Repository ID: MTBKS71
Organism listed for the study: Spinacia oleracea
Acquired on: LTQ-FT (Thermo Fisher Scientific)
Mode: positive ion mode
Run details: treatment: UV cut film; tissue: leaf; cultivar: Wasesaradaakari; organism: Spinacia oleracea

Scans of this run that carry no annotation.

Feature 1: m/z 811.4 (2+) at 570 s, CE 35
- Peak: 666.5, Intensity: 26
- Peak: 680.1, Intensity: 75
- Peak: 680.9, Intensity: 20
- Peak: 722.7, Intensity: 22
- Peak: 736.6, Intensity: 100
- Peak: 737.4, Intensity: 42
- Peak: 788.6, Intensity: 20
- Peak: 793.5, Intensity: 13
- Peak: 1164.4, Intensity: 13
- Peak: 1165.4, Intensity: 22

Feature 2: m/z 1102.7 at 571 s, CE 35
- Peak: 485.2, Intensity: 16
- Peak: 486.2, Intensity: 18
- Peak: 607.4, Intensity: 17
- Peak: 608.4, Intensity: 10
- Peak: 647.4, Intensity: 22
- Peak: 648.2, Intensity: 25
- Peak: 665.3, Intensity: 68
- Peak: 666.3, Intensity: 100
- Peak: 1044.3, Intensity: 18
- Peak: 1084.5, Intensity: 32

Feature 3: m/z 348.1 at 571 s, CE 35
- Peak: 119.2, Intensity: 6
- Peak: 136.0, Intensity: 100
- Peak: 332.0, Intensity: 2

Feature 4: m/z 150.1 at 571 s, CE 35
- Peak: 104.1, Intensity: 37
- Peak: 133.1, Intensity: 100

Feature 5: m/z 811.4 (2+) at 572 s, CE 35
- Peak: 666.0, Intensity: 29
- Peak: 680.0, Intensity: 100
- Peak: 680.9, Intensity: 21
- Peak: 722.5, Intensity: 25
- Peak: 736.3, Intensity: 79
- Peak: 737.0, Intensity: 94
- Peak: 788.0, Intensity: 21
- Peak: 1164.4, Intensity: 32
- Peak: 1165.4, Intensity: 21
- Peak: 1221.5, Intensity: 17

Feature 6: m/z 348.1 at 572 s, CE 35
- Peak: 119.2, Intensity: 5
- Peak: 136.1, Intensity: 100
- Peak: 332.1, Intensity: 4

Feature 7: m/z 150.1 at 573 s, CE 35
- Peak: 104.1, Intensity: 36
- Peak: 133.1, Intensity: 100

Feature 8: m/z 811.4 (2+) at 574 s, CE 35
- Peak: 665.8, Intensity: 16
- Peak: 666.5, Intensity: 13
- Peak: 680.0, Intensity: 71
- Peak: 681.0, Intensity: 12
- Peak: 722.6, Intensity: 17
- Peak: 736.5, Intensity: 100
- Peak: 737.4, Intensity: 15
- Peak: 788.1, Intensity: 19
- Peak: 1164.4, Intensity: 21
- Peak: 1165.4, Intensity: 13

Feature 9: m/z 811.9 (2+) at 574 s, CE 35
- Peak: 666.2, Intensity: 16
- Peak: 667.0, Intensity: 11
- Peak: 680.2, Intensity: 53
- Peak: 681.0, Intensity: 32
- Peak: 722.7, Intensity: 13
- Peak: 737.0, Intensity: 100
- Peak: 737.9, Intensity: 14
- Peak: 793.6, Intensity: 10
- Peak: 1165.5, Intensity: 16
- Peak: 1166.4, Intensity: 10

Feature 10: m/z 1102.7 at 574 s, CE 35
- Peak: 485.4, Intensity: 12
- Peak: 486.2, Intensity: 13
- Peak: 608.2, Intensity: 8
- Peak: 647.2, Intensity: 15
- Peak: 648.3, Intensity: 17
- Peak: 665.2, Intensity: 63
- Peak: 666.2, Intensity: 100
- Peak: 892.4, Intensity: 8
- Peak: 1044.5, Intensity: 19
- Peak: 1084.4, Intensity: 26

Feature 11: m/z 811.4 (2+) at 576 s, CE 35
- Peak: 666.3, Intensity: 35
- Peak: 680.2, Intensity: 62
- Peak: 680.9, Intensity: 20
- Peak: 723.2, Intensity: 16
- Peak: 736.8, Intensity: 100
- Peak: 737.5, Intensity: 31
- Peak: 788.4, Intensity: 12
- Peak: 793.6, Intensity: 10
- Peak: 1165.3, Intensity: 18
- Peak: 1222.6, Intensity: 11

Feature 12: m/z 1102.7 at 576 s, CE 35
- Peak: 485.2, Intensity: 23
- Peak: 486.3, Intensity: 16
- Peak: 647.1, Intensity: 12
- Peak: 648.3, Intensity: 35
- Peak: 665.2, Intensity: 75
- Peak: 666.3, Intensity: 100
- Peak: 989.8, Intensity: 8
- Peak: 1044.3, Intensity: 48
- Peak: 1074.5, Intensity: 8
- Peak: 1084.6, Intensity: 44

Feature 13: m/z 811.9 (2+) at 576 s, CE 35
- Peak: 666.2, Intensity: 21
- Peak: 680.2, Intensity: 63
- Peak: 681.0, Intensity: 27
- Peak: 722.8, Intensity: 17
- Peak: 736.8, Intensity: 100
- Peak: 737.5, Intensity: 44
- Peak: 788.3, Intensity: 11
- Peak: 1165.5, Intensity: 26
- Peak: 1166.4, Intensity: 10
- Peak: 1222.5, Intensity: 12

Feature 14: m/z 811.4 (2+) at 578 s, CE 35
- Peak: 666.1, Intensity: 24
- Peak: 679.7, Intensity: 24
- Peak: 680.5, Intensity: 59
- Peak: 722.8, Intensity: 21
- Peak: 736.7, Intensity: 100
- Peak: 737.4, Intensity: 25
- Peak: 788.6, Intensity: 16
- Peak: 1164.5, Intensity: 15
- Peak: 1165.5, Intensity: 20
- Peak: 1222.4, Intensity: 12

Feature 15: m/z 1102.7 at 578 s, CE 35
- Peak: 485.2, Intensity: 11
- Peak: 486.2, Intensity: 20
- Peak: 607.2, Intensity: 13
- Peak: 647.1, Intensity: 20
- Peak: 648.3, Intensity: 30
- Peak: 665.1, Intensity: 70
- Peak: 666.2, Intensity: 100
- Peak: 893.3, Intensity: 12
- Peak: 1044.5, Intensity: 32
- Peak: 1084.4, Intensity: 35

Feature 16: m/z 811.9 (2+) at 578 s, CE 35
- Peak: 666.5, Intensity: 35
- Peak: 680.2, Intensity: 79
- Peak: 681.0, Intensity: 49
- Peak: 723.0, Intensity: 29
- Peak: 736.7, Intensity: 100
- Peak: 737.4, Intensity: 100
- Peak: 788.6, Intensity: 27
- Peak: 1165.5, Intensity: 30
- Peak: 1166.4, Intensity: 19
- Peak: 1222.4, Intensity: 14

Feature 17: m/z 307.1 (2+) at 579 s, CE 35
- Peak: 130.1, Intensity: 90
- Peak: 195.1, Intensity: 16
- Peak: 242.5, Intensity: 28
- Peak: 269.6, Intensity: 35
- Peak: 275.6, Intensity: 53
- Peak: 298.5, Intensity: 91
- Peak: 355.1, Intensity: 100
- Peak: 409.1, Intensity: 14
- Peak: 484.2, Intensity: 54
- Peak: 538.1, Intensity: 16

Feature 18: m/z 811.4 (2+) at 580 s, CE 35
- Peak: 665.8, Intensity: 14
- Peak: 666.4, Intensity: 14
- Peak: 680.0, Intensity: 68
- Peak: 680.9, Intensity: 14
- Peak: 722.6, Intensity: 18
- Peak: 736.6, Intensity: 100
- Peak: 737.4, Intensity: 16
- Peak: 788.5, Intensity: 13
- Peak: 1164.5, Intensity: 22
- Peak: 1165.5, Intensity: 14

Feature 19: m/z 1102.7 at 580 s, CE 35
- Peak: 485.5, Intensity: 13
- Peak: 486.4, Intensity: 24
- Peak: 647.2, Intensity: 23
- Peak: 648.3, Intensity: 25
- Peak: 665.2, Intensity: 98
- Peak: 666.3, Intensity: 100
- Peak: 893.3, Intensity: 14
- Peak: 989.3, Intensity: 13
- Peak: 1044.4, Intensity: 40
- Peak: 1084.5, Intensity: 60

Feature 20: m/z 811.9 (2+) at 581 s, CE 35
- Peak: 666.5, Intensity: 32
- Peak: 680.1, Intensity: 62
- Peak: 681.0, Intensity: 74
- Peak: 723.1, Intensity: 36
- Peak: 736.6, Intensity: 71
- Peak: 737.4, Intensity: 100
- Peak: 788.6, Intensity: 22
- Peak: 793.9, Intensity: 16
- Peak: 1165.4, Intensity: 26
- Peak: 1223.4, Intensity: 16

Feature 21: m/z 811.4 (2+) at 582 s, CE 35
- Peak: 666.1, Intensity: 23
- Peak: 680.1, Intensity: 68
- Peak: 680.9, Intensity: 14
- Peak: 722.6, Intensity: 20
- Peak: 736.5, Intensity: 100
- Peak: 737.4, Intensity: 26
- Peak: 788.0, Intensity: 18
- Peak: 1164.4, Intensity: 18
- Peak: 1165.5, Intensity: 16
- Peak: 1222.4, Intensity: 10

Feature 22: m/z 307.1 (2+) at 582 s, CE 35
- Peak: 130.1, Intensity: 91
- Peak: 195.0, Intensity: 9
- Peak: 242.6, Intensity: 25
- Peak: 269.6, Intensity: 39
- Peak: 275.6, Intensity: 42
- Peak: 298.6, Intensity: 86
- Peak: 355.0, Intensity: 100
- Peak: 409.2, Intensity: 13
- Peak: 484.0, Intensity: 54
- Peak: 538.1, Intensity: 12

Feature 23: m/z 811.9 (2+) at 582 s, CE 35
- Peak: 666.2, Intensity: 17
- Peak: 667.0, Intensity: 13
- Peak: 680.2, Intensity: 48
- Peak: 680.9, Intensity: 30
- Peak: 722.8, Intensity: 16
- Peak: 736.9, Intensity: 100
- Peak: 737.9, Intensity: 11
- Peak: 789.0, Intensity: 12
- Peak: 1165.5, Intensity: 18
- Peak: 1222.5, Intensity: 10

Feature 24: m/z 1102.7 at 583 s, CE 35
- Peak: 339.1, Intensity: 12
- Peak: 485.2, Intensity: 10
- Peak: 486.3, Intensity: 19
- Peak: 647.3, Intensity: 12
- Peak: 648.3, Intensity: 23
- Peak: 665.3, Intensity: 61
- Peak: 666.4, Intensity: 100
- Peak: 893.2, Intensity: 14
- Peak: 1044.4, Intensity: 34
- Peak: 1084.6, Intensity: 26

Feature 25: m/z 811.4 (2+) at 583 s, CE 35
- Peak: 666.0, Intensity: 30
- Peak: 679.7, Intensity: 42
- Peak: 680.4, Intensity: 70
- Peak: 723.0, Intensity: 23
- Peak: 736.2, Intensity: 54
- Peak: 737.0, Intensity: 100
- Peak: 788.1, Intensity: 27
- Peak: 1065.4, Intensity: 13
- Peak: 1164.5, Intensity: 23
- Peak: 1165.5, Intensity: 23

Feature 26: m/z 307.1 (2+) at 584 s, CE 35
- Peak: 130.2, Intensity: 91
- Peak: 195.0, Intensity: 6
- Peak: 242.6, Intensity: 31
- Peak: 269.6, Intensity: 34
- Peak: 275.7, Intensity: 57
- Peak: 298.6, Intensity: 90
- Peak: 355.1, Intensity: 100
- Peak: 409.1, Intensity: 17
- Peak: 484.1, Intensity: 56
- Peak: 538.1, Intensity: 13

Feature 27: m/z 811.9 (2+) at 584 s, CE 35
- Peak: 666.2, Intensity: 23
- Peak: 680.2, Intensity: 67
- Peak: 681.0, Intensity: 33
- Peak: 722.8, Intensity: 20
- Peak: 736.7, Intensity: 100
- Peak: 737.4, Intensity: 46
- Peak: 788.3, Intensity: 14
- Peak: 1164.6, Intensity: 14
- Peak: 1165.5, Intensity: 23
- Peak: 1222.5, Intensity: 16

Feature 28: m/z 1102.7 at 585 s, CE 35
- Peak: 485.3, Intensity: 16
- Peak: 486.2, Intensity: 15
- Peak: 514.2, Intensity: 10
- Peak: 647.2, Intensity: 25
- Peak: 648.4, Intensity: 33
- Peak: 665.2, Intensity: 60
- Peak: 666.3, Intensity: 100
- Peak: 1043.9, Intensity: 19
- Peak: 1044.6, Intensity: 20
- Peak: 1084.6, Intensity: 53

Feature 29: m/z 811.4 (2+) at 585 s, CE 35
- Peak: 666.1, Intensity: 19
- Peak: 679.8, Intensity: 28
- Peak: 680.4, Intensity: 44
- Peak: 722.6, Intensity: 18
- Peak: 736.7, Intensity: 100
- Peak: 737.4, Intensity: 18
- Peak: 788.1, Intensity: 12
- Peak: 1164.4, Intensity: 13
- Peak: 1165.5, Intensity: 16
- Peak: 1222.4, Intensity: 9

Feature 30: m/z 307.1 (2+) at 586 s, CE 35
- Peak: 130.1, Intensity: 90
- Peak: 242.6, Intensity: 28
- Peak: 243.2, Intensity: 8
- Peak: 269.6, Intensity: 31
- Peak: 275.6, Intensity: 49
- Peak: 298.5, Intensity: 90
- Peak: 355.1, Intensity: 100
- Peak: 409.2, Intensity: 13
- Peak: 484.0, Intensity: 63
- Peak: 538.0, Intensity: 16

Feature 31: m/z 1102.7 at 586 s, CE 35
- Peak: 485.3, Intensity: 13
- Peak: 486.2, Intensity: 21
- Peak: 608.4, Intensity: 10
- Peak: 647.2, Intensity: 27
- Peak: 648.3, Intensity: 30
- Peak: 665.3, Intensity: 76
- Peak: 666.3, Intensity: 100
- Peak: 892.1, Intensity: 10
- Peak: 1044.4, Intensity: 42
- Peak: 1084.5, Intensity: 39

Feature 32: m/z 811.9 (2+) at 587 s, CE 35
- Peak: 666.2, Intensity: 22
- Peak: 680.3, Intensity: 61
- Peak: 681.0, Intensity: 24
- Peak: 722.7, Intensity: 16
- Peak: 736.4, Intensity: 22
- Peak: 737.1, Intensity: 100
- Peak: 788.2, Intensity: 14
- Peak: 793.6, Intensity: 10
- Peak: 1165.5, Intensity: 22
- Peak: 1222.5, Intensity: 12

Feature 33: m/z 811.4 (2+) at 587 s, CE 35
- Peak: 666.2, Intensity: 28
- Peak: 679.8, Intensity: 22
- Peak: 680.6, Intensity: 81
- Peak: 722.8, Intensity: 25
- Peak: 736.7, Intensity: 100
- Peak: 737.4, Intensity: 33
- Peak: 788.3, Intensity: 17
- Peak: 1066.5, Intensity: 13
- Peak: 1165.5, Intensity: 23
- Peak: 1222.5, Intensity: 15

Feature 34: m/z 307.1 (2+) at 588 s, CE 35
- Peak: 130.1, Intensity: 88
- Peak: 242.7, Intensity: 32
- Peak: 269.6, Intensity: 30
- Peak: 275.6, Intensity: 45
- Peak: 298.6, Intensity: 100
- Peak: 355.1, Intensity: 95
- Peak: 381.1, Intensity: 8
- Peak: 409.0, Intensity: 13
- Peak: 484.1, Intensity: 51
- Peak: 538.1, Intensity: 14

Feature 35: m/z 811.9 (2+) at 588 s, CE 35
- Peak: 666.2, Intensity: 25
- Peak: 680.2, Intensity: 81
- Peak: 681.0, Intensity: 59
- Peak: 722.8, Intensity: 22
- Peak: 723.5, Intensity: 18
- Peak: 736.7, Intensity: 100
- Peak: 737.4, Intensity: 96
- Peak: 788.5, Intensity: 28
- Peak: 1165.5, Intensity: 36
- Peak: 1166.4, Intensity: 19

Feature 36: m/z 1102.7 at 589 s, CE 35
- Peak: 485.3, Intensity: 13
- Peak: 487.2, Intensity: 12
- Peak: 608.3, Intensity: 11
- Peak: 647.3, Intensity: 18
- Peak: 648.2, Intensity: 31
- Peak: 665.1, Intensity: 56
- Peak: 666.3, Intensity: 100
- Peak: 892.1, Intensity: 14
- Peak: 1044.5, Intensity: 42
- Peak: 1084.5, Intensity: 37

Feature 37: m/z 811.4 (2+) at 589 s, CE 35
- Peak: 666.1, Intensity: 32
- Peak: 680.0, Intensity: 100
- Peak: 680.8, Intensity: 15
- Peak: 722.6, Intensity: 26
- Peak: 736.2, Intensity: 63
- Peak: 737.0, Intensity: 98
- Peak: 788.1, Intensity: 24
- Peak: 1065.4, Intensity: 13
- Peak: 1164.5, Intensity: 25
- Peak: 1165.4, Intensity: 26

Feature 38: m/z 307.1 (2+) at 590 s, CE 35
- Peak: 130.1, Intensity: 100
- Peak: 242.5, Intensity: 24
- Peak: 243.2, Intensity: 6
- Peak: 269.7, Intensity: 38
- Peak: 275.6, Intensity: 53
- Peak: 298.6, Intensity: 91
- Peak: 355.1, Intensity: 98
- Peak: 409.0, Intensity: 12
- Peak: 484.1, Intensity: 53
- Peak: 538.1, Intensity: 13

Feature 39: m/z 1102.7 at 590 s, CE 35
- Peak: 485.3, Intensity: 12
- Peak: 486.3, Intensity: 15
- Peak: 647.3, Intensity: 8
- Peak: 648.3, Intensity: 25
- Peak: 665.3, Intensity: 48
- Peak: 666.2, Intensity: 100
- Peak: 892.4, Intensity: 10
- Peak: 989.5, Intensity: 7
- Peak: 1044.4, Intensity: 32
- Peak: 1084.7, Intensity: 22

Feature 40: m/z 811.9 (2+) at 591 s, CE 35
- Peak: 666.2, Intensity: 25
- Peak: 666.9, Intensity: 14
- Peak: 680.2, Intensity: 82
- Peak: 681.0, Intensity: 30
- Peak: 723.0, Intensity: 29
- Peak: 736.7, Intensity: 100
- Peak: 737.4, Intensity: 50
- Peak: 788.3, Intensity: 17
- Peak: 793.6, Intensity: 14
- Peak: 1165.5, Intensity: 26

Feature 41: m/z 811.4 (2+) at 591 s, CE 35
- Peak: 666.2, Intensity: 31
- Peak: 680.1, Intensity: 83
- Peak: 680.9, Intensity: 24
- Peak: 722.7, Intensity: 20
- Peak: 736.4, Intensity: 54
- Peak: 737.0, Intensity: 100
- Peak: 788.4, Intensity: 24
- Peak: 793.3, Intensity: 14
- Peak: 1164.6, Intensity: 17
- Peak: 1165.5, Intensity: 20

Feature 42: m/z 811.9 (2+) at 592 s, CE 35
- Peak: 666.5, Intensity: 26
- Peak: 680.2, Intensity: 67
- Peak: 681.0, Intensity: 31
- Peak: 722.8, Intensity: 18
- Peak: 736.7, Intensity: 100
- Peak: 737.4, Intensity: 45
- Peak: 788.3, Intensity: 15
- Peak: 1165.5, Intensity: 23
- Peak: 1166.5, Intensity: 10
- Peak: 1222.5, Intensity: 13

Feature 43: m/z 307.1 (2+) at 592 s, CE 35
- Peak: 130.1, Intensity: 87
- Peak: 242.7, Intensity: 29
- Peak: 269.6, Intensity: 38
- Peak: 275.6, Intensity: 51
- Peak: 298.6, Intensity: 97
- Peak: 355.1, Intensity: 100
- Peak: 381.0, Intensity: 5
- Peak: 409.1, Intensity: 13
- Peak: 484.1, Intensity: 55
- Peak: 538.2, Intensity: 15

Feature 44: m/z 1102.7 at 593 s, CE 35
- Peak: 485.3, Intensity: 13
- Peak: 486.3, Intensity: 25
- Peak: 607.4, Intensity: 11
- Peak: 647.4, Intensity: 33
- Peak: 648.3, Intensity: 49
- Peak: 665.2, Intensity: 79
- Peak: 666.2, Intensity: 100
- Peak: 892.6, Intensity: 14
- Peak: 1044.4, Intensity: 41
- Peak: 1084.5, Intensity: 46

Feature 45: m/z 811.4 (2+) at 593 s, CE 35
- Peak: 666.1, Intensity: 26
- Peak: 680.1, Intensity: 80
- Peak: 681.0, Intensity: 16
- Peak: 722.7, Intensity: 22
- Peak: 736.2, Intensity: 32
- Peak: 736.9, Intensity: 100
- Peak: 788.1, Intensity: 15
- Peak: 793.4, Intensity: 11
- Peak: 1164.4, Intensity: 19
- Peak: 1165.5, Intensity: 19

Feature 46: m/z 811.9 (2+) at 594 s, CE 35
- Peak: 666.4, Intensity: 32
- Peak: 680.2, Intensity: 70
- Peak: 681.0, Intensity: 27
- Peak: 723.0, Intensity: 27
- Peak: 736.8, Intensity: 100
- Peak: 737.5, Intensity: 41
- Peak: 788.5, Intensity: 22
- Peak: 1165.5, Intensity: 24
- Peak: 1166.5, Intensity: 10
- Peak: 1222.5, Intensity: 13

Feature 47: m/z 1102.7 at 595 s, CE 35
- Peak: 485.5, Intensity: 17
- Peak: 486.3, Intensity: 23
- Peak: 608.2, Intensity: 11
- Peak: 647.4, Intensity: 21
- Peak: 648.3, Intensity: 22
- Peak: 665.2, Intensity: 59
- Peak: 666.3, Intensity: 100
- Peak: 893.4, Intensity: 14
- Peak: 1044.3, Intensity: 45
- Peak: 1084.5, Intensity: 49

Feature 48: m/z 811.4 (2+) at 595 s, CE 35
- Peak: 666.1, Intensity: 21
- Peak: 679.7, Intensity: 23
- Peak: 680.4, Intensity: 56
- Peak: 723.1, Intensity: 10
- Peak: 736.8, Intensity: 100
- Peak: 788.2, Intensity: 17
- Peak: 1066.4, Intensity: 8
- Peak: 1164.5, Intensity: 12
- Peak: 1165.4, Intensity: 18
- Peak: 1222.4, Intensity: 12

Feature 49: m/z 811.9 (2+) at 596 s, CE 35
- Peak: 666.2, Intensity: 21
- Peak: 680.2, Intensity: 66
- Peak: 681.0, Intensity: 34
- Peak: 722.8, Intensity: 17
- Peak: 736.7, Intensity: 100
- Peak: 737.4, Intensity: 47
- Peak: 788.5, Intensity: 23
- Peak: 1165.5, Intensity: 26
- Peak: 1166.4, Intensity: 12
- Peak: 1222.5, Intensity: 15

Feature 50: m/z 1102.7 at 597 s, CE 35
- Peak: 485.4, Intensity: 15
- Peak: 486.2, Intensity: 17
- Peak: 647.3, Intensity: 22
- Peak: 648.2, Intensity: 32
- Peak: 665.2, Intensity: 62
- Peak: 666.3, Intensity: 100
- Peak: 893.2, Intensity: 9
- Peak: 989.3, Intensity: 16
- Peak: 1044.3, Intensity: 31
- Peak: 1084.4, Intensity: 31

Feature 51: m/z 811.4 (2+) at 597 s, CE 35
- Peak: 666.5, Intensity: 15
- Peak: 680.1, Intensity: 67
- Peak: 681.0, Intensity: 10
- Peak: 723.0, Intensity: 14
- Peak: 736.6, Intensity: 100
- Peak: 737.4, Intensity: 18
- Peak: 788.5, Intensity: 11
- Peak: 1164.4, Intensity: 17
- Peak: 1165.5, Intensity: 16
- Peak: 1221.5, Intensity: 10

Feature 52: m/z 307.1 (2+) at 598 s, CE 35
- Peak: 130.2, Intensity: 94
- Peak: 242.7, Intensity: 30
- Peak: 269.5, Intensity: 42
- Peak: 275.6, Intensity: 52
- Peak: 298.6, Intensity: 94
- Peak: 355.1, Intensity: 100
- Peak: 381.1, Intensity: 6
- Peak: 409.1, Intensity: 14
- Peak: 484.1, Intensity: 62
- Peak: 538.2, Intensity: 15

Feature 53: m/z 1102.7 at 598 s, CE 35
- Peak: 485.6, Intensity: 16
- Peak: 486.3, Intensity: 14
- Peak: 647.3, Intensity: 14
- Peak: 648.3, Intensity: 14
- Peak: 665.3, Intensity: 74
- Peak: 666.3, Intensity: 100
- Peak: 893.1, Intensity: 10
- Peak: 989.3, Intensity: 9
- Peak: 1044.4, Intensity: 44
- Peak: 1084.6, Intensity: 33

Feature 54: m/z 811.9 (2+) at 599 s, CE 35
- Peak: 666.7, Intensity: 26
- Peak: 680.2, Intensity: 81
- Peak: 681.0, Intensity: 30
- Peak: 722.8, Intensity: 24
- Peak: 736.7, Intensity: 100
- Peak: 737.4, Intensity: 51
- Peak: 788.5, Intensity: 21
- Peak: 1066.4, Intensity: 12
- Peak: 1165.5, Intensity: 23
- Peak: 1222.5, Intensity: 16

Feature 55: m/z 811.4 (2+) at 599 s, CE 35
- Peak: 666.5, Intensity: 18
- Peak: 680.1, Intensity: 62
- Peak: 681.0, Intensity: 11
- Peak: 722.7, Intensity: 17
- Peak: 736.6, Intensity: 100
- Peak: 737.4, Intensity: 16
- Peak: 788.1, Intensity: 13
- Peak: 793.4, Intensity: 9
- Peak: 1164.4, Intensity: 16
- Peak: 1165.5, Intensity: 18

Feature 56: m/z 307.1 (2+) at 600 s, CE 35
- Peak: 130.1, Intensity: 84
- Peak: 242.6, Intensity: 24
- Peak: 269.6, Intensity: 32
- Peak: 275.6, Intensity: 46
- Peak: 298.5, Intensity: 83
- Peak: 355.0, Intensity: 100
- Peak: 381.0, Intensity: 7
- Peak: 409.2, Intensity: 12
- Peak: 484.1, Intensity: 56
- Peak: 538.1, Intensity: 13

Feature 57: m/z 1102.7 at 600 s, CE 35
- Peak: 339.2, Intensity: 11
- Peak: 486.2, Intensity: 17
- Peak: 607.3, Intensity: 10
- Peak: 647.2, Intensity: 25
- Peak: 648.2, Intensity: 23
- Peak: 665.2, Intensity: 74
- Peak: 666.3, Intensity: 100
- Peak: 893.3, Intensity: 10
- Peak: 1044.2, Intensity: 26
- Peak: 1084.5, Intensity: 29

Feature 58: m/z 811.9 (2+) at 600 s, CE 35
- Peak: 666.2, Intensity: 24
- Peak: 680.2, Intensity: 75
- Peak: 680.9, Intensity: 38
- Peak: 723.1, Intensity: 25
- Peak: 736.7, Intensity: 100
- Peak: 737.5, Intensity: 54
- Peak: 788.5, Intensity: 20
- Peak: 1066.4, Intensity: 12
- Peak: 1165.5, Intensity: 27
- Peak: 1222.5, Intensity: 14

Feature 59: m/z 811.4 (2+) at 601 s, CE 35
- Peak: 666.2, Intensity: 22
- Peak: 680.1, Intensity: 61
- Peak: 681.0, Intensity: 15
- Peak: 722.7, Intensity: 17
- Peak: 736.6, Intensity: 100
- Peak: 737.4, Intensity: 18
- Peak: 788.1, Intensity: 17
- Peak: 1164.5, Intensity: 19
- Peak: 1165.5, Intensity: 15
- Peak: 1221.5, Intensity: 10

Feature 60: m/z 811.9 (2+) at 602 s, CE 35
- Peak: 666.2, Intensity: 19
- Peak: 680.2, Intensity: 48
- Peak: 681.0, Intensity: 27
- Peak: 722.8, Intensity: 12
- Peak: 736.9, Intensity: 100
- Peak: 788.5, Intensity: 17
- Peak: 793.7, Intensity: 9
- Peak: 1164.7, Intensity: 10
- Peak: 1165.5, Intensity: 17
- Peak: 1222.5, Intensity: 10

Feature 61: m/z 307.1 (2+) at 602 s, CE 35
- Peak: 130.1, Intensity: 91
- Peak: 242.7, Intensity: 28
- Peak: 269.6, Intensity: 39
- Peak: 275.6, Intensity: 47
- Peak: 298.5, Intensity: 90
- Peak: 355.2, Intensity: 100
- Peak: 381.1, Intensity: 7
- Peak: 409.1, Intensity: 12
- Peak: 484.1, Intensity: 50
- Peak: 538.1, Intensity: 15

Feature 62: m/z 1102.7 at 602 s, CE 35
- Peak: 485.3, Intensity: 20
- Peak: 486.3, Intensity: 21
- Peak: 607.3, Intensity: 16
- Peak: 608.3, Intensity: 14
- Peak: 647.4, Intensity: 16
- Peak: 648.4, Intensity: 20
- Peak: 665.2, Intensity: 83
- Peak: 666.2, Intensity: 100
- Peak: 1044.4, Intensity: 42
- Peak: 1084.5, Intensity: 36

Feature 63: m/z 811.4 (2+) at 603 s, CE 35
- Peak: 665.8, Intensity: 12
- Peak: 666.5, Intensity: 15
- Peak: 680.1, Intensity: 70
- Peak: 722.7, Intensity: 18
- Peak: 736.6, Intensity: 100
- Peak: 737.4, Intensity: 18
- Peak: 788.0, Intensity: 14
- Peak: 1164.4, Intensity: 17
- Peak: 1165.5, Intensity: 14
- Peak: 1221.4, Intensity: 11

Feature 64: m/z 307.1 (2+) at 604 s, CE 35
- Peak: 130.1, Intensity: 93
- Peak: 242.6, Intensity: 31
- Peak: 269.6, Intensity: 30
- Peak: 275.6, Intensity: 41
- Peak: 298.6, Intensity: 95
- Peak: 355.1, Intensity: 100
- Peak: 381.0, Intensity: 6
- Peak: 409.1, Intensity: 16
- Peak: 484.2, Intensity: 55
- Peak: 538.0, Intensity: 13

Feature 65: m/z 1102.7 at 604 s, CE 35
- Peak: 485.3, Intensity: 25
- Peak: 486.2, Intensity: 18
- Peak: 608.3, Intensity: 13
- Peak: 647.3, Intensity: 27
- Peak: 648.3, Intensity: 28
- Peak: 665.2, Intensity: 68
- Peak: 666.3, Intensity: 100
- Peak: 893.2, Intensity: 10
- Peak: 1044.3, Intensity: 24
- Peak: 1084.6, Intensity: 37

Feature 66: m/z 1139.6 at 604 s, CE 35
- Peak: 914.4, Intensity: 3
- Peak: 1010.6, Intensity: 5
- Peak: 1053.4, Intensity: 4
- Peak: 1081.5, Intensity: 100
- Peak: 1082.6, Intensity: 10
- Peak: 1111.6, Intensity: 2
- Peak: 1121.5, Intensity: 37
- Peak: 1122.6, Intensity: 4

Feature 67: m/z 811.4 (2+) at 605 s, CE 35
- Peak: 666.1, Intensity: 20
- Peak: 680.1, Intensity: 70
- Peak: 680.9, Intensity: 11
- Peak: 723.0, Intensity: 12
- Peak: 736.5, Intensity: 100
- Peak: 737.4, Intensity: 19
- Peak: 788.0, Intensity: 14
- Peak: 793.4, Intensity: 12
- Peak: 1164.5, Intensity: 20
- Peak: 1165.5, Intensity: 13

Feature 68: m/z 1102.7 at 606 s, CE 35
- Peak: 485.4, Intensity: 15
- Peak: 486.2, Intensity: 18
- Peak: 487.1, Intensity: 13
- Peak: 647.2, Intensity: 16
- Peak: 648.4, Intensity: 40
- Peak: 665.3, Intensity: 74
- Peak: 666.3, Intensity: 100
- Peak: 892.2, Intensity: 16
- Peak: 1044.5, Intensity: 31
- Peak: 1084.5, Intensity: 41

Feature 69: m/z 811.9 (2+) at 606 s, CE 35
- Peak: 666.3, Intensity: 16
- Peak: 667.0, Intensity: 7
- Peak: 680.2, Intensity: 45
- Peak: 680.9, Intensity: 23
- Peak: 722.8, Intensity: 14
- Peak: 736.9, Intensity: 100
- Peak: 788.3, Intensity: 11
- Peak: 794.0, Intensity: 8
- Peak: 1165.5, Intensity: 17
- Peak: 1222.5, Intensity: 8

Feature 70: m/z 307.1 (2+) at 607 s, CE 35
- Peak: 130.1, Intensity: 88
- Peak: 242.7, Intensity: 33
- Peak: 269.6, Intensity: 35
- Peak: 275.6, Intensity: 47
- Peak: 298.5, Intensity: 84
- Peak: 355.1, Intensity: 100
- Peak: 381.1, Intensity: 6
- Peak: 409.1, Intensity: 10
- Peak: 484.0, Intensity: 59
- Peak: 538.1, Intensity: 16

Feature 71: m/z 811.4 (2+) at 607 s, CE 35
- Peak: 666.5, Intensity: 27
- Peak: 680.1, Intensity: 77
- Peak: 680.8, Intensity: 18
- Peak: 722.9, Intensity: 28
- Peak: 736.6, Intensity: 100
- Peak: 737.4, Intensity: 36
- Peak: 788.4, Intensity: 11
- Peak: 1066.5, Intensity: 11
- Peak: 1164.5, Intensity: 15
- Peak: 1165.4, Intensity: 19

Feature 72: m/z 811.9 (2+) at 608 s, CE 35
- Peak: 666.4, Intensity: 35
- Peak: 680.2, Intensity: 74
- Peak: 681.0, Intensity: 37
- Peak: 723.1, Intensity: 21
- Peak: 736.7, Intensity: 100
- Peak: 737.5, Intensity: 55
- Peak: 788.3, Intensity: 15
- Peak: 1165.5, Intensity: 26
- Peak: 1166.5, Intensity: 12
- Peak: 1222.5, Intensity: 13

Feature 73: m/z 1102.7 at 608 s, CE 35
- Peak: 485.3, Intensity: 10
- Peak: 486.3, Intensity: 14
- Peak: 607.2, Intensity: 11
- Peak: 608.3, Intensity: 9
- Peak: 647.3, Intensity: 19
- Peak: 648.3, Intensity: 17
- Peak: 665.3, Intensity: 77
- Peak: 666.3, Intensity: 100
- Peak: 1044.5, Intensity: 22
- Peak: 1084.5, Intensity: 47

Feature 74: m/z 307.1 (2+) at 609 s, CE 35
- Peak: 130.1, Intensity: 94
- Peak: 242.7, Intensity: 36
- Peak: 269.6, Intensity: 34
- Peak: 275.6, Intensity: 53
- Peak: 298.6, Intensity: 99
- Peak: 299.2, Intensity: 7
- Peak: 355.1, Intensity: 100
- Peak: 409.2, Intensity: 12
- Peak: 484.0, Intensity: 52
- Peak: 538.1, Intensity: 16

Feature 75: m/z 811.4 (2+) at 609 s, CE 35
- Peak: 666.0, Intensity: 29
- Peak: 680.1, Intensity: 100
- Peak: 680.8, Intensity: 12
- Peak: 722.7, Intensity: 23
- Peak: 736.2, Intensity: 67
- Peak: 737.0, Intensity: 86
- Peak: 788.1, Intensity: 21
- Peak: 1164.4, Intensity: 27
- Peak: 1165.5, Intensity: 20
- Peak: 1221.5, Intensity: 13

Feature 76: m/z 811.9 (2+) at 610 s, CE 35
- Peak: 666.1, Intensity: 18
- Peak: 679.9, Intensity: 20
- Peak: 680.5, Intensity: 47
- Peak: 722.7, Intensity: 12
- Peak: 723.4, Intensity: 9
- Peak: 737.0, Intensity: 100
- Peak: 738.0, Intensity: 10
- Peak: 788.5, Intensity: 16
- Peak: 793.6, Intensity: 9
- Peak: 1165.5, Intensity: 16

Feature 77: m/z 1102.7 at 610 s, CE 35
- Peak: 485.1, Intensity: 10
- Peak: 486.2, Intensity: 24
- Peak: 504.3, Intensity: 10
- Peak: 647.2, Intensity: 21
- Peak: 648.3, Intensity: 25
- Peak: 665.2, Intensity: 61
- Peak: 666.2, Intensity: 100
- Peak: 893.4, Intensity: 11
- Peak: 1044.3, Intensity: 37
- Peak: 1084.5, Intensity: 41

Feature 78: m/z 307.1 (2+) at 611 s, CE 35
- Peak: 130.1, Intensity: 88
- Peak: 242.8, Intensity: 33
- Peak: 269.6, Intensity: 37
- Peak: 275.6, Intensity: 48
- Peak: 298.5, Intensity: 89
- Peak: 355.1, Intensity: 100
- Peak: 381.1, Intensity: 5
- Peak: 409.1, Intensity: 16
- Peak: 484.1, Intensity: 57
- Peak: 538.2, Intensity: 16

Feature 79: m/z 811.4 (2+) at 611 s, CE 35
- Peak: 666.1, Intensity: 23
- Peak: 680.1, Intensity: 74
- Peak: 681.0, Intensity: 12
- Peak: 723.0, Intensity: 14
- Peak: 736.6, Intensity: 100
- Peak: 737.4, Intensity: 17
- Peak: 788.1, Intensity: 15
- Peak: 1164.4, Intensity: 18
- Peak: 1165.5, Intensity: 16
- Peak: 1222.5, Intensity: 10

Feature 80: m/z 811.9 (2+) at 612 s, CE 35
- Peak: 666.2, Intensity: 18
- Peak: 667.0, Intensity: 10
- Peak: 680.2, Intensity: 50
- Peak: 681.0, Intensity: 26
- Peak: 722.8, Intensity: 12
- Peak: 736.9, Intensity: 100
- Peak: 788.3, Intensity: 13
- Peak: 1164.5, Intensity: 9
- Peak: 1165.5, Intensity: 19
- Peak: 1222.5, Intensity: 9

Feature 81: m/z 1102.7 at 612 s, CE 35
- Peak: 485.3, Intensity: 14
- Peak: 486.3, Intensity: 11
- Peak: 607.2, Intensity: 7
- Peak: 608.3, Intensity: 14
- Peak: 647.3, Intensity: 19
- Peak: 648.4, Intensity: 25
- Peak: 665.3, Intensity: 47
- Peak: 666.3, Intensity: 100
- Peak: 1044.4, Intensity: 25
- Peak: 1084.5, Intensity: 32

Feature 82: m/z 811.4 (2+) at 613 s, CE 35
- Peak: 666.1, Intensity: 27
- Peak: 679.7, Intensity: 29
- Peak: 680.4, Intensity: 48
- Peak: 722.6, Intensity: 13
- Peak: 736.6, Intensity: 100
- Peak: 737.4, Intensity: 18
- Peak: 788.5, Intensity: 13
- Peak: 1164.5, Intensity: 14
- Peak: 1165.5, Intensity: 15
- Peak: 1222.5, Intensity: 9

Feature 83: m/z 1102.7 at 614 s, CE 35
- Peak: 339.3, Intensity: 13
- Peak: 486.0, Intensity: 17
- Peak: 487.2, Intensity: 11
- Peak: 647.6, Intensity: 34
- Peak: 648.4, Intensity: 31
- Peak: 665.2, Intensity: 72
- Peak: 666.3, Intensity: 100
- Peak: 893.3, Intensity: 10
- Peak: 1044.4, Intensity: 39
- Peak: 1084.5, Intensity: 40

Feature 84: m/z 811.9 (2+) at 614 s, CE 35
- Peak: 666.3, Intensity: 18
- Peak: 680.2, Intensity: 50
- Peak: 681.0, Intensity: 25
- Peak: 722.8, Intensity: 14
- Peak: 736.9, Intensity: 100
- Peak: 788.5, Intensity: 14
- Peak: 793.6, Intensity: 9
- Peak: 1164.5, Intensity: 9
- Peak: 1165.5, Intensity: 16
- Peak: 1222.5, Intensity: 11

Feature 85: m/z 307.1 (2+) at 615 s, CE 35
- Peak: 130.1, Intensity: 90
- Peak: 242.6, Intensity: 25
- Peak: 269.6, Intensity: 36
- Peak: 275.6, Intensity: 53
- Peak: 298.5, Intensity: 96
- Peak: 355.1, Intensity: 100
- Peak: 381.0, Intensity: 9
- Peak: 409.1, Intensity: 15
- Peak: 484.1, Intensity: 62
- Peak: 538.1, Intensity: 13

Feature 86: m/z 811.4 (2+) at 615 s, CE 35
- Peak: 666.0, Intensity: 22
- Peak: 680.0, Intensity: 59
- Peak: 680.9, Intensity: 16
- Peak: 722.6, Intensity: 20
- Peak: 736.6, Intensity: 100
- Peak: 737.4, Intensity: 14
- Peak: 788.1, Intensity: 12
- Peak: 1164.5, Intensity: 18
- Peak: 1165.5, Intensity: 16
- Peak: 1222.4, Intensity: 8

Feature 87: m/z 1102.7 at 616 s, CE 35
- Peak: 485.1, Intensity: 15
- Peak: 486.2, Intensity: 20
- Peak: 607.2, Intensity: 10
- Peak: 608.4, Intensity: 10
- Peak: 647.2, Intensity: 14
- Peak: 648.3, Intensity: 24
- Peak: 665.2, Intensity: 70
- Peak: 666.3, Intensity: 100
- Peak: 1044.3, Intensity: 38
- Peak: 1084.4, Intensity: 30

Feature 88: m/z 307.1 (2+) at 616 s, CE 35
- Peak: 130.1, Intensity: 100
- Peak: 242.7, Intensity: 39
- Peak: 269.6, Intensity: 37
- Peak: 275.6, Intensity: 64
- Peak: 298.5, Intensity: 100
- Peak: 355.0, Intensity: 98
- Peak: 356.1, Intensity: 7
- Peak: 409.1, Intensity: 13
- Peak: 484.1, Intensity: 63
- Peak: 538.2, Intensity: 15

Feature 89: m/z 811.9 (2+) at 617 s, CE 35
- Peak: 666.6, Intensity: 18
- Peak: 680.2, Intensity: 48
- Peak: 681.0, Intensity: 27
- Peak: 722.8, Intensity: 11
- Peak: 736.9, Intensity: 100
- Peak: 788.3, Intensity: 9
- Peak: 793.9, Intensity: 10
- Peak: 1164.6, Intensity: 8
- Peak: 1165.5, Intensity: 16
- Peak: 1222.5, Intensity: 10

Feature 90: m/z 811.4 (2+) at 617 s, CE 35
- Peak: 666.1, Intensity: 29
- Peak: 680.1, Intensity: 69
- Peak: 680.9, Intensity: 14
- Peak: 723.0, Intensity: 13
- Peak: 736.6, Intensity: 100
- Peak: 737.4, Intensity: 25
- Peak: 788.5, Intensity: 10
- Peak: 1164.4, Intensity: 21
- Peak: 1165.5, Intensity: 17
- Peak: 1221.5, Intensity: 10

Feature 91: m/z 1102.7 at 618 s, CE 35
- Peak: 485.4, Intensity: 13
- Peak: 486.3, Intensity: 15
- Peak: 608.3, Intensity: 11
- Peak: 647.2, Intensity: 24
- Peak: 648.3, Intensity: 26
- Peak: 665.2, Intensity: 66
- Peak: 666.3, Intensity: 100
- Peak: 892.3, Intensity: 12
- Peak: 1044.3, Intensity: 30
- Peak: 1084.5, Intensity: 40

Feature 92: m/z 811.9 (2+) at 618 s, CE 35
- Peak: 666.3, Intensity: 28
- Peak: 680.2, Intensity: 75
- Peak: 680.9, Intensity: 42
- Peak: 722.7, Intensity: 18
- Peak: 723.5, Intensity: 16
- Peak: 736.7, Intensity: 100
- Peak: 737.4, Intensity: 73
- Peak: 788.3, Intensity: 16
- Peak: 789.1, Intensity: 15
- Peak: 1165.4, Intensity: 32

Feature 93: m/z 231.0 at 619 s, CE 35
- Peak: 86.0, Intensity: 10
- Peak: 116.2, Intensity: 21
- Peak: 152.3, Intensity: 21
- Peak: 175.3, Intensity: 19
- Peak: 185.2, Intensity: 28
- Peak: 189.9, Intensity: 10
- Peak: 195.3, Intensity: 12
- Peak: 201.9, Intensity: 10
- Peak: 212.0, Intensity: 19
- Peak: 213.0, Intensity: 100

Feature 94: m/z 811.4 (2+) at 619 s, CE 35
- Peak: 666.3, Intensity: 25
- Peak: 680.2, Intensity: 54
- Peak: 681.0, Intensity: 18
- Peak: 722.7, Intensity: 16
- Peak: 736.8, Intensity: 100
- Peak: 737.5, Intensity: 19
- Peak: 788.5, Intensity: 9
- Peak: 793.5, Intensity: 9
- Peak: 1165.4, Intensity: 25
- Peak: 1222.6, Intensity: 12

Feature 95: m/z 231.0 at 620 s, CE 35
- Peak: 157.0, Intensity: 29
- Peak: 170.3, Intensity: 31
- Peak: 171.2, Intensity: 23
- Peak: 174.4, Intensity: 26
- Peak: 184.2, Intensity: 44
- Peak: 185.2, Intensity: 100
- Peak: 194.1, Intensity: 27
- Peak: 212.0, Intensity: 35
- Peak: 213.0, Intensity: 82
- Peak: 221.2, Intensity: 49

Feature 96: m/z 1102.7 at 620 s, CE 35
- Peak: 339.2, Intensity: 9
- Peak: 485.3, Intensity: 18
- Peak: 486.2, Intensity: 20
- Peak: 608.4, Intensity: 12
- Peak: 647.2, Intensity: 17
- Peak: 648.3, Intensity: 27
- Peak: 665.2, Intensity: 74
- Peak: 666.3, Intensity: 100
- Peak: 1044.4, Intensity: 29
- Peak: 1084.5, Intensity: 34

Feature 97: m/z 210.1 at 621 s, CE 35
- Peak: 175.0, Intensity: 7
- Peak: 192.9, Intensity: 100

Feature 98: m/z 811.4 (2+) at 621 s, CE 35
- Peak: 666.1, Intensity: 17
- Peak: 679.9, Intensity: 22
- Peak: 680.5, Intensity: 44
- Peak: 722.8, Intensity: 18
- Peak: 736.8, Intensity: 100
- Peak: 788.3, Intensity: 15
- Peak: 1066.4, Intensity: 9
- Peak: 1164.5, Intensity: 14
- Peak: 1165.5, Intensity: 23
- Peak: 1222.6, Intensity: 8

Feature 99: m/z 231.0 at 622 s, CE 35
- Peak: 78.9, Intensity: 10
- Peak: 126.1, Intensity: 12
- Peak: 130.1, Intensity: 20
- Peak: 132.1, Intensity: 22
- Peak: 158.9, Intensity: 24
- Peak: 170.3, Intensity: 12
- Peak: 185.2, Intensity: 100
- Peak: 188.2, Intensity: 21
- Peak: 213.1, Intensity: 69
- Peak: 216.0, Intensity: 20

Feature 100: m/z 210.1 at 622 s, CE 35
- Peak: 175.0, Intensity: 6
- Peak: 192.9, Intensity: 100
